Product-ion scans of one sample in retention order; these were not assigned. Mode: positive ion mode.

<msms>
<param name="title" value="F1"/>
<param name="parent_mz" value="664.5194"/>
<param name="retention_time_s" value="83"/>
<peak_list>
<ion mz="45.9423" ab="5"/>
<ion mz="184.0770" ab="100"/>
<ion mz="185.0832" ab="8"/>
<ion mz="495.2889" ab="8"/>
<ion mz="496.2809" ab="13"/>
<ion mz="523.4841" ab="11"/>
<ion mz="552.3475" ab="38"/>
<ion mz="607.4173" ab="13"/>
<ion mz="608.4152" ab="52"/>
<ion mz="647.4767" ab="8"/>
</peak_list>
</msms>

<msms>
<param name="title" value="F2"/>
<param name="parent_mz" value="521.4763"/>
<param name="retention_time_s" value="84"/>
<peak_list>
<ion mz="57.0711" ab="9"/>
<ion mz="69.0713" ab="11"/>
<ion mz="71.0854" ab="11"/>
<ion mz="81.0677" ab="11"/>
<ion mz="83.0883" ab="15"/>
<ion mz="95.0888" ab="11"/>
<ion mz="109.1077" ab="11"/>
<ion mz="135.1192" ab="11"/>
<ion mz="283.0597" ab="11"/>
<ion mz="521.4732" ab="100"/>
</peak_list>
</msms>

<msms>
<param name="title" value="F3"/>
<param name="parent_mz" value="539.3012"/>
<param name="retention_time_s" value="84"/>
<peak_list>
<ion mz="149.0698" ab="39"/>
<ion mz="155.0239" ab="39"/>
<ion mz="281.0628" ab="81"/>
<ion mz="282.0509" ab="93"/>
<ion mz="283.0620" ab="64"/>
<ion mz="284.0654" ab="64"/>
<ion mz="311.2484" ab="69"/>
<ion mz="385.2869" ab="100"/>
<ion mz="418.0570" ab="82"/>
<ion mz="506.1254" ab="51"/>
</peak_list>
</msms>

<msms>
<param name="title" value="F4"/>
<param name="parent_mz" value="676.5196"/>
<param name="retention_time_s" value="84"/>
<peak_list>
<ion mz="125.0030" ab="3"/>
<ion mz="184.0808" ab="100"/>
<ion mz="535.4976" ab="6"/>
<ion mz="676.5216" ab="36"/>
</peak_list>
</msms>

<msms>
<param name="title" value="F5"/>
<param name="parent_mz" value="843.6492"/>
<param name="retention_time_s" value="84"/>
<peak_list>
<ion mz="105.8558" ab="5"/>
<ion mz="121.1010" ab="5"/>
<ion mz="163.8316" ab="5"/>
<ion mz="184.0789" ab="25"/>
<ion mz="194.8527" ab="5"/>
<ion mz="323.8851" ab="5"/>
<ion mz="344.8367" ab="5"/>
<ion mz="676.5106" ab="16"/>
<ion mz="701.5656" ab="11"/>
<ion mz="702.5821" ab="100"/>
</peak_list>
</msms>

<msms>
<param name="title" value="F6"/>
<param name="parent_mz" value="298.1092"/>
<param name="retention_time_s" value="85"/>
<peak_list>
<ion mz="61.0121" ab="4"/>
<ion mz="136.0667" ab="100"/>
</peak_list>
</msms>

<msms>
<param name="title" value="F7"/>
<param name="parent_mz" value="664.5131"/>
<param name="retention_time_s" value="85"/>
<peak_list>
<ion mz="61.0110" ab="3"/>
<ion mz="75.0274" ab="5"/>
<ion mz="136.0651" ab="100"/>
<ion mz="184.0770" ab="9"/>
<ion mz="496.2870" ab="3"/>
<ion mz="552.3441" ab="4"/>
<ion mz="608.4220" ab="8"/>
</peak_list>
</msms>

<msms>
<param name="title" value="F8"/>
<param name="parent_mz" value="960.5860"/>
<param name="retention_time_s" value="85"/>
<peak_list>
<ion mz="136.0651" ab="19"/>
<ion mz="184.0827" ab="19"/>
<ion mz="292.1447" ab="12"/>
<ion mz="298.1128" ab="100"/>
<ion mz="416.0623" ab="12"/>
<ion mz="536.3565" ab="12"/>
<ion mz="690.3984" ab="12"/>
<ion mz="735.3682" ab="12"/>
<ion mz="856.6177" ab="72"/>
<ion mz="942.6260" ab="19"/>
</peak_list>
</msms>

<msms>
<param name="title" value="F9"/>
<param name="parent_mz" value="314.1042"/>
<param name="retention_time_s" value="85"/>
<peak_list>
<ion mz="57.0722" ab="3"/>
<ion mz="70.0666" ab="9"/>
<ion mz="97.0311" ab="72"/>
<ion mz="136.0652" ab="100"/>
<ion mz="141.1061" ab="5"/>
<ion mz="143.0257" ab="7"/>
<ion mz="146.1214" ab="5"/>
<ion mz="164.0603" ab="11"/>
<ion mz="178.0806" ab="5"/>
<ion mz="252.1335" ab="5"/>
</peak_list>
</msms>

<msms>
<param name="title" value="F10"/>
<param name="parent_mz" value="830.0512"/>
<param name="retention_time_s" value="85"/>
<peak_list>
<ion mz="184.0791" ab="100"/>
<ion mz="647.5417" ab="3"/>
<ion mz="770.4935" ab="3"/>
<ion mz="771.5159" ab="7"/>
</peak_list>
</msms>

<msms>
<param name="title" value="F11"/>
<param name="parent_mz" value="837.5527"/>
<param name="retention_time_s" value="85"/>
<peak_list>
<ion mz="184.0791" ab="100"/>
<ion mz="185.0796" ab="13"/>
<ion mz="186.0866" ab="3"/>
<ion mz="830.5974" ab="5"/>
</peak_list>
</msms>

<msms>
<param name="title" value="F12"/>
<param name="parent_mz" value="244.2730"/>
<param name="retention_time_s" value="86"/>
<peak_list>
<ion mz="41.0396" ab="10"/>
<ion mz="43.0543" ab="66"/>
<ion mz="44.0513" ab="47"/>
<ion mz="57.0701" ab="100"/>
<ion mz="62.0606" ab="69"/>
<ion mz="71.0854" ab="85"/>
<ion mz="74.0241" ab="17"/>
<ion mz="85.1014" ab="39"/>
<ion mz="130.0673" ab="85"/>
<ion mz="244.2715" ab="15"/>
</peak_list>
</msms>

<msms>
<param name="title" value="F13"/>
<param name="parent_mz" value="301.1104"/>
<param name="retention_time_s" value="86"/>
<peak_list>
<ion mz="56.0502" ab="2"/>
<ion mz="61.0132" ab="2"/>
<ion mz="63.0108" ab="5"/>
<ion mz="64.0120" ab="4"/>
<ion mz="77.0211" ab="4"/>
<ion mz="119.0361" ab="3"/>
<ion mz="136.0652" ab="100"/>
<ion mz="137.0703" ab="61"/>
<ion mz="138.0726" ab="3"/>
<ion mz="150.0600" ab="4"/>
</peak_list>
</msms>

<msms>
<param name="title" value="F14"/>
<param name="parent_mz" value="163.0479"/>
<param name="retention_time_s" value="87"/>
<peak_list>
<ion mz="41.0387" ab="5"/>
<ion mz="45.0333" ab="37"/>
<ion mz="57.0712" ab="8"/>
<ion mz="80.0524" ab="14"/>
<ion mz="84.0828" ab="21"/>
<ion mz="106.0671" ab="19"/>
<ion mz="117.0602" ab="79"/>
<ion mz="120.0810" ab="19"/>
<ion mz="130.0689" ab="100"/>
<ion mz="132.0849" ab="37"/>
</peak_list>
</msms>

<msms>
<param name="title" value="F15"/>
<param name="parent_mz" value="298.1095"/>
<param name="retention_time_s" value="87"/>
<peak_list>
<ion mz="61.0121" ab="4"/>
<ion mz="136.0668" ab="100"/>
</peak_list>
</msms>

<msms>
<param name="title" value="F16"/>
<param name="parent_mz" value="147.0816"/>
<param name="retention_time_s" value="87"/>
<peak_list>
<ion mz="42.0359" ab="4"/>
<ion mz="43.0193" ab="9"/>
<ion mz="44.0504" ab="7"/>
<ion mz="45.0466" ab="7"/>
<ion mz="57.0351" ab="4"/>
<ion mz="60.0445" ab="29"/>
<ion mz="70.0324" ab="44"/>
<ion mz="87.0572" ab="7"/>
<ion mz="88.0408" ab="100"/>
<ion mz="102.0574" ab="25"/>
</peak_list>
</msms>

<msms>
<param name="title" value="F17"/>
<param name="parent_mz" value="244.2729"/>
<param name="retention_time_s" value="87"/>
<peak_list>
<ion mz="41.0396" ab="17"/>
<ion mz="43.0562" ab="41"/>
<ion mz="44.0513" ab="33"/>
<ion mz="57.0712" ab="57"/>
<ion mz="62.0605" ab="53"/>
<ion mz="71.0854" ab="53"/>
<ion mz="74.0289" ab="17"/>
<ion mz="85.1053" ab="25"/>
<ion mz="86.0596" ab="17"/>
<ion mz="130.0689" ab="100"/>
</peak_list>
</msms>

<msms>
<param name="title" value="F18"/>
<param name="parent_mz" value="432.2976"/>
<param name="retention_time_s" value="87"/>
<peak_list>
<ion mz="43.9171" ab="4"/>
<ion mz="45.0352" ab="17"/>
<ion mz="62.0561" ab="4"/>
<ion mz="87.0493" ab="9"/>
<ion mz="89.0617" ab="100"/>
<ion mz="130.0657" ab="9"/>
<ion mz="133.0915" ab="81"/>
<ion mz="164.0782" ab="9"/>
<ion mz="177.1160" ab="22"/>
<ion mz="415.2632" ab="13"/>
</peak_list>
</msms>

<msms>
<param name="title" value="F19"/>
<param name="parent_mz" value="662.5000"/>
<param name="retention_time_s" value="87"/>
<peak_list>
<ion mz="45.0352" ab="31"/>
<ion mz="59.0468" ab="15"/>
<ion mz="86.0570" ab="15"/>
<ion mz="89.0684" ab="31"/>
<ion mz="92.9996" ab="15"/>
<ion mz="133.0915" ab="15"/>
<ion mz="161.0429" ab="15"/>
<ion mz="181.0995" ab="15"/>
<ion mz="184.0847" ab="46"/>
<ion mz="521.4734" ab="100"/>
</peak_list>
</msms>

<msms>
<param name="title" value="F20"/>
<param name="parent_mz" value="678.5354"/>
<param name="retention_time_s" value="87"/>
<peak_list>
<ion mz="184.0790" ab="100"/>
<ion mz="678.5267" ab="42"/>
</peak_list>
</msms>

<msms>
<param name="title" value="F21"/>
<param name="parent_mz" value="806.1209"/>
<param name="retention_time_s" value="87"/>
<peak_list>
<ion mz="184.0790" ab="100"/>
<ion mz="678.5377" ab="3"/>
</peak_list>
</msms>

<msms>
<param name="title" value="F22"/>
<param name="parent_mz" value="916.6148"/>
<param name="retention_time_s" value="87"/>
<peak_list>
<ion mz="184.0771" ab="27"/>
<ion mz="805.5912" ab="3"/>
<ion mz="806.6088" ab="100"/>
</peak_list>
</msms>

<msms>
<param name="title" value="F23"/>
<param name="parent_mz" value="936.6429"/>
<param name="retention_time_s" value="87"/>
<peak_list>
<ion mz="99.8560" ab="50"/>
<ion mz="184.0790" ab="50"/>
<ion mz="185.0738" ab="50"/>
<ion mz="189.0854" ab="50"/>
<ion mz="373.1338" ab="50"/>
<ion mz="483.9575" ab="50"/>
<ion mz="611.1989" ab="50"/>
<ion mz="861.3881" ab="50"/>
<ion mz="881.6342" ab="50"/>
<ion mz="916.6816" ab="100"/>
</peak_list>
</msms>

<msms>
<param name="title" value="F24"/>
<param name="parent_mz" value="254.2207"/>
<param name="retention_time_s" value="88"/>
<peak_list>
<ion mz="45.0372" ab="33"/>
<ion mz="59.0512" ab="100"/>
<ion mz="67.0530" ab="33"/>
<ion mz="69.0458" ab="42"/>
<ion mz="73.0313" ab="55"/>
<ion mz="81.0717" ab="33"/>
<ion mz="87.0469" ab="82"/>
<ion mz="138.0992" ab="33"/>
<ion mz="146.0843" ab="33"/>
<ion mz="158.0839" ab="55"/>
</peak_list>
</msms>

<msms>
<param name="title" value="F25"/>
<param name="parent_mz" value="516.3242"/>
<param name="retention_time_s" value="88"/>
<peak_list>
<ion mz="70.0032" ab="30"/>
<ion mz="73.0289" ab="30"/>
<ion mz="87.0443" ab="46"/>
<ion mz="89.0579" ab="46"/>
<ion mz="99.0503" ab="76"/>
<ion mz="115.0227" ab="30"/>
<ion mz="133.0917" ab="89"/>
<ion mz="143.0175" ab="100"/>
<ion mz="243.1266" ab="46"/>
<ion mz="499.2986" ab="46"/>
</peak_list>
</msms>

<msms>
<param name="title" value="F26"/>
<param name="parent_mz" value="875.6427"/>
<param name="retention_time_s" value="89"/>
<peak_list>
<ion mz="184.0813" ab="100"/>
<ion mz="185.0818" ab="23"/>
<ion mz="325.9227" ab="23"/>
<ion mz="378.7833" ab="23"/>
<ion mz="429.2758" ab="23"/>
<ion mz="465.7590" ab="23"/>
<ion mz="492.2267" ab="23"/>
<ion mz="732.5831" ab="34"/>
<ion mz="820.5723" ab="46"/>
<ion mz="857.6610" ab="46"/>
</peak_list>
</msms>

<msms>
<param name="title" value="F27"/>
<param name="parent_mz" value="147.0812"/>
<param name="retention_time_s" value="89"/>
<peak_list>
<ion mz="43.0174" ab="15"/>
<ion mz="44.0513" ab="7"/>
<ion mz="59.0133" ab="3"/>
<ion mz="60.0456" ab="41"/>
<ion mz="64.9283" ab="5"/>
<ion mz="70.0300" ab="30"/>
<ion mz="87.0572" ab="3"/>
<ion mz="88.0407" ab="100"/>
<ion mz="102.0559" ab="13"/>
<ion mz="113.0251" ab="7"/>
</peak_list>
</msms>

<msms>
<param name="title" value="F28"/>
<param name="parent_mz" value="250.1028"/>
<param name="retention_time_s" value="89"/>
<peak_list>
<ion mz="67.0194" ab="2"/>
<ion mz="119.0360" ab="3"/>
<ion mz="136.0651" ab="100"/>
</peak_list>
</msms>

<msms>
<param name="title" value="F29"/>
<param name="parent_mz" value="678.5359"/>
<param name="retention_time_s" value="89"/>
<peak_list>
<ion mz="184.0789" ab="100"/>
<ion mz="678.5338" ab="40"/>
</peak_list>
</msms>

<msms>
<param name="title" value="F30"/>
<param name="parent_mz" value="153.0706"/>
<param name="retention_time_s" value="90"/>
<peak_list>
<ion mz="44.0140" ab="5"/>
<ion mz="53.0394" ab="3"/>
<ion mz="65.0393" ab="13"/>
<ion mz="80.0523" ab="41"/>
<ion mz="90.0365" ab="2"/>
<ion mz="92.0520" ab="5"/>
<ion mz="107.0622" ab="100"/>
<ion mz="108.0475" ab="2"/>
<ion mz="135.0588" ab="13"/>
</peak_list>
</msms>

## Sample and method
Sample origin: Homo sapiens
MS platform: ABI Sciex 6600 TripleTOF
Sample: material: breast cancer cells; strain: MCF-7; genotype: wild type; chromatography: Reversed phase; ACQUITY UPLC BEH Amide (100 x 2.1mm,1.7um)
Study: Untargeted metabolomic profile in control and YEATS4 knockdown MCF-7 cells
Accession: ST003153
